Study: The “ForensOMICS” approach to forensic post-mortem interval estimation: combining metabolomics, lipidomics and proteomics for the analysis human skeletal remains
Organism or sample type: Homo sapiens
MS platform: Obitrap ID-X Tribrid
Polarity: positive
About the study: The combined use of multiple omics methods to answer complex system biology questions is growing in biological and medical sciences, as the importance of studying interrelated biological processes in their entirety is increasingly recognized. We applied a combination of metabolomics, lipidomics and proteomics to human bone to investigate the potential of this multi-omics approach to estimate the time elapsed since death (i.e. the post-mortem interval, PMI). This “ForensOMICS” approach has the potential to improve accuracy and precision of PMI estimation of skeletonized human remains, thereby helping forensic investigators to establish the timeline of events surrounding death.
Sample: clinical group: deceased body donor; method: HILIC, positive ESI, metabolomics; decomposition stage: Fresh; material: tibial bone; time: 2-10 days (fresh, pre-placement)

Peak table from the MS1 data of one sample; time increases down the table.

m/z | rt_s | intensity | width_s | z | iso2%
570.6452 | 146 | 5.0e4 | 4 | - | -
567.6943 | 146 | 4.3e4 | 5 | - | -
211.1433 | 146 | 4.0e4 | 5 | - | -
768.5223 | 147 | 1.8e5 | 5 | 3 | -
134.0595 | 147 | 1.1e5 | 4 | - | -
229.1538 | 147 | 1.1e5 | 7 | - | -
551.8792 | 147 | 4.0e4 | 4 | - | -
744.8375 | 147 | 1.6e5 | 6 | 3 | -
783.8658 | 147 | 9.4e4 | 6 | - | -
783.1971 | 147 | 9.1e4 | 6 | 1 | -
602.9128 | 148 | 6.1e4 | 5 | - | -
257.9799 | 148 | 4.2e4 | 2 | - | -
340.1957 | 149 | 1.4e5 | 5 | - | -
592.1569 | 149 | 9.9e4 | 6 | - | -
170.1168 | 149 | 5.4e4 | 5 | - | -
368.2403 | 149 | 4.1e4 | 3 | - | -
744.5029 | 149 | 1.6e5 | 6 | - | -
603.4140 | 149 | 1.2e5 | 2 | - | -
783.5323 | 149 | 1.1e5 | 6 | - | -
493.6491 | 149 | 1.1e5 | 11 | - | -
563.1361 | 149 | 9.0e4 | 8 | - | -
574.1425 | 149 | 7.7e4 | 6 | - | -
328.2470 | 149 | 6.7e4 | 5 | - | -
688.4322 | 149 | 4.3e4 | 5 | - | -
759.1779 | 150 | 1.3e5 | 5 | 3 | -
573.8921 | 150 | 7.9e4 | 5 | 2 | -
614.1695 | 150 | 7.4e4 | 2 | - | -
585.1496 | 150 | 6.8e4 | 4 | - | -
459.2839 | 150 | 6.4e4 | 4 | - | -
584.8977 | 150 | 6.0e4 | 4 | 2 | -
108.0551 | 150 | 5.1e4 | 5 | - | -
479.6422 | 150 | 5.0e4 | 7 | - | -
596.1558 | 150 | 5.0e4 | 4 | - | -
603.1638 | 150 | 8.6e4 | 6 | - | -
324.2004 | 150 | 7.3e4 | 3 | - | -
614.4205 | 150 | 5.3e4 | 4 | - | -
594.4431 | 151 | 3.1e5 | 14 | - | -
173.4621 | 151 | 2.6e5 | 5 | - | -
880.1109 | 151 | 2.4e5 | 5 | 1 | -
209.1375 | 151 | 2.4e5 | 6 | - | -
513.8871 | 151 | 2.3e5 | 6 | - | -
772.6117 | 151 | 1.8e5 | 28 | - | -
992.7420 | 151 | 1.7e5 | 11 | - | -
494.8103 | 151 | 1.5e5 | 39 | - | -
753.9710 | 151 | 1.4e5 | 2 | - | -
721.5046 | 151 | 1.3e5 | 12 | - | -
333.2524 | 151 | 1.3e5 | 3 | - | -
616.9578 | 151 | 1.2e5 | 11 | - | -
775.4825 | 151 | 1.1e5 | 4 | - | -
611.0515 | 151 | 1.1e5 | 2 | - | -
731.9579 | 151 | 1.0e5 | 11 | - | -
594.9446 | 151 | 9.9e4 | 4 | - | -
194.1168 | 151 | 9.7e4 | 17 | - | -
572.9321 | 151 | 9.6e4 | 2 | - | -
773.8532 | 151 | 9.4e4 | 5 | 3 | -
536.4017 | 151 | 9.4e4 | 5 | - | -
656.5286 | 151 | 9.3e4 | 7 | - | -
812.8821 | 151 | 9.2e4 | 4 | - | -
820.0108 | 151 | 8.7e4 | 5 | - | -
599.8796 | 151 | 8.6e4 | 4 | - | -
797.8721 | 151 | 8.2e4 | 5 | 3 | -
708.5095 | 151 | 8.2e4 | 9 | - | -
231.1193 | 151 | 7.5e4 | 6 | - | -
646.9680 | 151 | 7.5e4 | 6 | - | -
596.3757 | 151 | 7.2e4 | 13 | - | -
445.2871 | 151 | 6.9e4 | 22 | - | -
614.4818 | 151 | 6.8e4 | 7 | - | -
481.2969 | 151 | 6.5e4 | 3 | - | -
243.1845 | 151 | 6.5e4 | 5 | - | -
471.7944 | 151 | 6.4e4 | 21 | - | -
464.2983 | 151 | 5.9e4 | 9 | - | -
408.3675 | 151 | 5.7e4 | 16 | - | -
494.3174 | 151 | 5.5e4 | 10 | - | -
788.5285 | 151 | 5.4e4 | 3 | 3 | -
261.1299 | 151 | 5.4e4 | 3 | - | -
543.3383 | 151 | 5.3e4 | 5 | - | -
641.5371 | 151 | 5.3e4 | 9 | - | -
182.0916 | 151 | 4.9e4 | 8 | - | -
492.3761 | 151 | 4.8e4 | 9 | - | -
624.9253 | 151 | 4.4e4 | 5 | - | -
439.3812 | 151 | 4.3e4 | 5 | - | -
863.5327 | 151 | 4.2e4 | 4 | 2 | -
827.2233 | 151 | 4.2e4 | 4 | - | -
297.2413 | 151 | 4.1e4 | 8 | - | -
158.1533 | 151 | 4.1e4 | 6 | - | -
328.2654 | 151 | 4.1e4 | 17 | - | -
394.3516 | 152 | 7.0e4 | 21 | - | -
372.2223 | 152 | 4.3e4 | 4 | - | -
948.7161 | 153 | 2.1e5 | 29 | - | -
602.4407 | 153 | 1.6e5 | 21 | - | -
993.7453 | 153 | 1.2e5 | 9 | - | -
861.6671 | 153 | 9.5e4 | 25 | - | -
238.1639 | 153 | 9.1e4 | 3 | - | -
525.3233 | 153 | 7.8e4 | 3 | - | -
612.5023 | 153 | 7.4e4 | 21 | - | -
722.5075 | 153 | 7.3e4 | 21 | - | -
647.4405 | 153 | 7.1e4 | 3 | - | -
468.3881 | 153 | 6.9e4 | 18 | - | -
690.9945 | 153 | 6.6e4 | 9 | - | -
452.3936 | 153 | 6.1e4 | 21 | - | -
503.3108 | 153 | 6.0e4 | 5 | - | -
184.9848 | 153 | 5.9e4 | 24 | - | -
464.4296 | 153 | 5.8e4 | 14 | - | -
685.5629 | 153 | 5.8e4 | 20 | - | -
965.7146 | 153 | 5.3e4 | 12 | - | -
215.1745 | 153 | 4.8e4 | 5 | - | -
760.4608 | 153 | 4.8e4 | 5 | - | -
436.3984 | 153 | 4.4e4 | 8 | - | -
139.1224 | 153 | 4.4e4 | 9 | - | -
416.2480 | 153 | 4.1e4 | 3 | - | -
789.6102 | 153 | 4.0e4 | 12 | - | -
569.3493 | 154 | 4.8e4 | 2 | - | -
241.9883 | 154 | 2.0e5 | 2 | - | -
338.1926 | 154 | 1.3e5 | 3 | - | -
298.2002 | 155 | 2.9e5 | 3 | - | -
240.1585 | 155 | 1.7e5 | 3 | - | -
318.2262 | 155 | 1.4e5 | 3 | - | -
366.2246 | 155 | 1.3e5 | 3 | - | -
316.2107 | 155 | 9.7e4 | 3 | - | -
356.1806 | 155 | 8.8e4 | 3 | - | -
443.2857 | 155 | 7.6e4 | 2 | - | -
663.4517 | 155 | 7.3e4 | 9 | - | -
342.2265 | 156 | 3.0e5 | 2 | - | -
501.0138 | 156 | 2.9e5 | 2 | - | -
516.0063 | 156 | 2.8e5 | 2 | - | -
385.2073 | 156 | 2.8e5 | 2 | - | -
335.2205 | 156 | 2.6e5 | 3 | - | -
317.2099 | 156 | 2.5e5 | 3 | - | -
330.2012 | 156 | 2.4e5 | 2 | - | -
304.2987 | 156 | 2.3e5 | 8 | - | -
182.0804 | 156 | 2.3e5 | 2 | - | -
402.2331 | 156 | 2.2e5 | 2 | - | -
690.4927 | 156 | 2.2e5 | 5 | - | -
271.1641 | 156 | 2.2e5 | 2 | - | -
269.1485 | 156 | 2.2e5 | 3 | - | -
366.1630 | 156 | 2.1e5 | 4 | - | -
284.1593 | 156 | 2.0e5 | 3 | - | -
257.1487 | 156 | 1.9e5 | 2 | - | -
356.2171 | 156 | 1.9e5 | 2 | - | -
239.1378 | 156 | 1.9e5 | 3 | - | -
816.6379 | 156 | 1.9e5 | 13 | - | -
271.1278 | 156 | 1.8e5 | 2 | - | -
550.4173 | 156 | 1.8e5 | 18 | - | -
231.0966 | 156 | 1.6e5 | 2 | - | -
312.1541 | 156 | 1.6e5 | 2 | - | -
268.1281 | 156 | 1.6e5 | 3 | - | -
474.2896 | 156 | 1.6e5 | 3 | - | -
346.2578 | 156 | 1.5e5 | 2 | - | -
152.0699 | 156 | 1.5e5 | 3 | - | -
369.2262 | 156 | 1.4e5 | 3 | - | -
308.2207 | 156 | 1.4e5 | 3 | - | -
534.3100 | 156 | 1.4e5 | 3 | - | -
446.2586 | 156 | 1.3e5 | 2 | - | -
167.1172 | 156 | 1.3e5 | 2 | - | -
640.5338 | 156 | 1.3e5 | 15 | - | -
342.1652 | 156 | 1.2e5 | 2 | - | -
358.2067 | 156 | 1.2e5 | 2 | - | -
443.2487 | 156 | 1.2e5 | 2 | - | -
333.1543 | 156 | 1.2e5 | 2 | - | -
660.9832 | 156 | 1.2e5 | 4 | - | -
293.2100 | 156 | 1.2e5 | 4 | - | -
116.0701 | 156 | 1.1e5 | 3 | - | -
382.2195 | 156 | 1.1e5 | 3 | - | -
309.2048 | 156 | 1.1e5 | 2 | - | -
905.6931 | 156 | 1.1e5 | 16 | - | -
299.2012 | 156 | 1.1e5 | 3 | - | -
578.3361 | 156 | 1.1e5 | 3 | - | -
596.5075 | 156 | 1.0e5 | 19 | - | -
570.4555 | 156 | 8.9e4 | 10 | - | -
383.2282 | 156 | 8.6e4 | 4 | - | -
332.3299 | 156 | 8.2e4 | 10 | - | -
341.1806 | 156 | 8.0e4 | 5 | - | -
524.4503 | 156 | 7.7e4 | 4 | - | -
327.3803 | 156 | 7.7e4 | 8 | - | -
191.0907 | 156 | 7.7e4 | 2 | - | -
512.4139 | 156 | 7.2e4 | 10 | - | -
378.1648 | 156 | 7.1e4 | 3 | - | -
309.2258 | 156 | 6.0e4 | 30 | - | -
496.4195 | 156 | 5.9e4 | 13 | - | -
351.2155 | 157 | 3.0e5 | 3 | - | -
186.1117 | 157 | 2.9e5 | 3 | - | -
227.1381 | 157 | 2.5e5 | 3 | - | -
128.0700 | 157 | 2.5e5 | 4 | - | -
256.1646 | 157 | 2.4e5 | 2 | - | -
211.1432 | 157 | 2.4e5 | 2 | - | -
267.0942 | 157 | 2.2e5 | 4 | - | -
333.2049 | 157 | 2.1e5 | 3 | - | -
293.1597 | 157 | 2.0e5 | 2 | - | -
199.1070 | 157 | 2.0e5 | 2 | - | -
355.1967 | 157 | 1.9e5 | 2 | - | -
312.1904 | 157 | 1.9e5 | 2 | - | -
450.3202 | 157 | 1.9e5 | 2 | - | -
244.1283 | 157 | 1.9e5 | 2 | - | -
386.2380 | 157 | 1.8e5 | 3 | - | -
409.2189 | 157 | 1.7e5 | 3 | - | -
430.2634 | 157 | 1.7e5 | 3 | - | -
200.2365 | 157 | 1.6e5 | 4 | - | -
518.3154 | 157 | 1.6e5 | 2 | - | -
362.2528 | 157 | 1.6e5 | 4 | - | -
500.3064 | 157 | 1.6e5 | 2 | - | -
